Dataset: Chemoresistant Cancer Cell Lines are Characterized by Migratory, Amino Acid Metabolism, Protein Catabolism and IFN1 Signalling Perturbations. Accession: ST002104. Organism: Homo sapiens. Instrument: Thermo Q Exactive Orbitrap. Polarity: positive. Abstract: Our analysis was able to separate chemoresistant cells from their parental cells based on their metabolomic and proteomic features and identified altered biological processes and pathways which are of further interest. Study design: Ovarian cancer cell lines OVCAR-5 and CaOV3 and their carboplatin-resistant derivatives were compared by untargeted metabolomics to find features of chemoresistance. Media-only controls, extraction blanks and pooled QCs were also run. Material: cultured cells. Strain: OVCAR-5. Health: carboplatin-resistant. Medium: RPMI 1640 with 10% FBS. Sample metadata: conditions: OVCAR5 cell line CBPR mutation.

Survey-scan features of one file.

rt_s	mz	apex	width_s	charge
60	702.497	5.9e5	38	-
60	326.823	5.6e5	7	-
61	144.960	3.6e6	8	-
61	147.001	1.8e6	16	-
61	146.958	1.6e6	6	-
62	227.187	5.7e5	9	-
68	146.961	9.1e5	7	-
68	287.815	5.4e5	14	-
69	144.963	2.1e6	5	-
69	351.752	6.9e5	33	-
69	168.946	5.5e5	8	-
70	501.716	6.6e5	13	-
71	424.742	5.7e5	16	-
72	233.934	6.2e5	7	-
73	144.960	1.9e6	7	-
73	463.682	6.7e5	15	-
76	326.823	5.5e5	17	-
78	146.964	8.2e5	7	-
79	145.005	2.2e6	5	-
79	146.935	5.6e5	35	-
80	146.960	1.4e6	5	-
84	144.960	1.6e6	5	-
85	331.813	5.9e5	9	-
85	684.573	5.8e5	11	-
88	224.128	6.1e5	41	-
88	250.051	5.9e5	39	-
92	599.402	7.4e5	46	-
93	331.254	7.7e5	46	-
95	351.752	6.4e5	28	-
98	702.496	6.2e5	42	-
99	145.004	2.3e6	6	-
99	147.003	1.1e6	5	-
99	144.957	7.3e5	7	-
99	463.682	6.8e5	16	-
101	145.869	5.9e5	13	-
102	256.059	6.7e5	57	-
106	144.938	1.3e6	66	-
108	144.960	2.1e6	6	-
108	212.106	5.5e5	15	-
109	287.815	5.6e5	21	-
110	144.970	3.5e6	112	-
110	422.744	6.0e5	28	-
111	193.095	5.9e5	48	-
114	144.962	3.4e6	18	-
114	145.005	3.4e6	5	-
114	146.959	1.5e6	20	-
114	147.003	1.5e6	5	-
117	192.138	5.5e5	31	-
118	145.001	3.2e6	7	-
118	147.000	1.4e6	20	-
119	150.112	7.9e5	15	-
119	235.938	7.8e5	22	-
119	146.964	7.6e5	26	-
119	331.254	6.1e5	27	-
120	147.003	1.8e6	5	-
121	145.007	1.5e6	7	-
121	233.939	7.5e5	12	-
122	279.159	5.9e5	30	-
123	461.685	7.5e5	31	-
123	324.806	6.3e5	6	-
124	145.030	1.1e6	11	-
125	145.002	3.0e6	11	-
125	227.187	6.1e5	35	-
126	233.934	6.0e5	5	-
127	209.165	7.3e5	14	-
127	250.118	5.5e5	10	-
131	144.960	2.9e6	5	-
131	144.102	5.6e5	14	-
133	419.057	6.7e5	27	-
134	193.095	6.6e5	10	-
135	702.496	6.6e5	11	-
136	144.962	2.6e6	7	-
136	333.811	6.7e5	39	-
136	249.185	6.4e5	18	-
136	224.128	5.4e5	25	-
138	145.029	1.6e6	51	-
138	233.939	8.6e5	15	-
138	599.402	7.1e5	50	-
139	146.964	8.2e5	19	-
143	145.005	2.6e6	17	-
145	235.938	6.9e5	5	-
147	192.138	9.1e5	15	-
147	146.935	6.1e5	79	-
147	421.055	5.8e5	12	-
150	144.966	1.5e6	11	-
150	235.888	5.5e5	5	-
151	194.118	6.6e5	42	-
153	336.180	5.9e5	17	-
154	151.097	6.4e5	36	-
154	351.752	6.3e5	20	-
155	702.496	8.9e5	27	-
156	145.026	1.3e6	16	-
156	331.254	5.9e5	28	-
156	250.051	5.8e5	45	-
157	144.961	2.9e6	16	-
160	289.097	6.7e5	67	-
160	463.682	6.5e5	65	-
160	130.159	5.6e5	69	-
161	146.996	1.3e6	18	-
161	147.026	7.2e5	162	-
163	144.966	2.1e6	13	-
163	146.964	9.1e5	4	-
163	279.159	5.8e5	12	-
165	461.684	6.9e5	40	-
166	146.992	2.0e6	31	-
167	141.114	1.4e6	113	-
167	276.728	1.0e6	18	-
167	147.004	1.0e6	22	-
167	233.939	9.3e5	23	-
168	144.935	1.5e6	67	-
168	235.938	8.0e5	5	-
169	146.960	1.3e6	7	-
169	168.069	5.7e5	13	-
169	142.086	5.7e5	19	-
169	209.165	5.5e5	34	-
171	374.236	9.0e5	51	-
171	146.996	8.8e5	6	-
173	146.964	6.6e5	5	-
174	145.001	3.3e6	17	-
174	147.000	1.5e6	5	-
174	146.957	9.8e5	16	-
174	233.954	5.5e5	5	-
175	146.932	6.7e5	67	-
178	145.026	9.8e5	25	-
179	144.970	2.9e6	31	-
179	144.938	1.2e6	27	-
179	775.548	7.6e5	6	1
180	453.845	2.1e6	22	-
180	884.541	1.7e6	5	1
180	214.091	1.7e6	12	-
180	215.035	1.0e6	11	-
180	810.526	7.2e5	6	-
180	239.139	7.0e5	19	-
181	764.541	2.4e6	7	1
181	339.289	1.0e6	5	-
181	841.572	7.4e5	5	-
181	461.684	5.7e5	5	-
181	213.099	2.8e6	11	1
181	766.557	2.8e6	8	1
181	369.351	1.4e6	9	1
181	902.573	1.4e6	7	1
181	812.542	1.2e6	8	-
181	814.558	8.3e5	7	-
181	836.541	6.6e5	6	-
181	738.527	6.3e5	5	-
182	475.297	1.8e6	8	1
182	816.572	7.0e5	6	-
183	790.556	3.1e6	10	1
183	762.527	2.3e6	8	1
183	760.511	1.4e6	11	1
183	766.402	1.3e6	9	1
183	570.473	1.2e6	8	-
183	906.603	8.1e5	5	-
184	852.557	1.7e6	9	-
184	1210.811	1.6e6	8	1
184	904.588	1.3e6	8	1
184	675.465	8.6e5	8	-
184	854.568	7.6e5	5	-
185	801.551	2.5e6	8	1
185	990.666	1.4e6	6	1
185	132.758	6.7e5	5	-
185	336.181	6.0e5	15	-
186	610.540	2.5e6	10	1
186	530.478	1.4e6	13	-
186	480.405	1.3e6	8	-
186	1006.657	1.1e6	5	-
186	401.325	1.1e6	5	-
186	603.465	1.0e6	6	-
186	582.509	8.4e5	8	-
186	599.402	8.1e5	33	-
186	612.182	8.0e5	9	-
187	436.342	2.2e6	9	-
187	930.269	1.9e6	10	-
187	558.509	1.8e6	11	-
187	748.525	1.1e6	10	1
187	502.446	9.4e5	5	-
187	322.867	8.4e5	8	-
187	548.387	7.8e5	5	-
187	170.118	6.0e5	7	-
188	1070.757	3.4e6	7	1
188	618.313	3.2e6	8	1
188	674.461	2.8e6	8	-
188	586.439	2.8e6	8	1
188	744.548	1.9e6	7	-
188	612.555	1.7e6	16	-
188	932.268	1.3e6	7	-
188	928.271	1.3e6	11	-
188	551.504	1.1e6	14	-
188	804.553	9.6e5	4	-
188	441.831	7.9e5	14	-
189	839.338	3.4e6	14	1
189	638.571	2.9e6	16	1
189	502.316	2.2e6	11	-
189	610.184	1.7e6	7	1
189	536.166	1.6e6	7	-
189	584.523	1.3e6	14	-
189	463.377	1.1e6	6	-
189	682.574	1.1e6	33	-
189	624.416	9.4e5	6	-
189	495.341	7.6e5	9	-
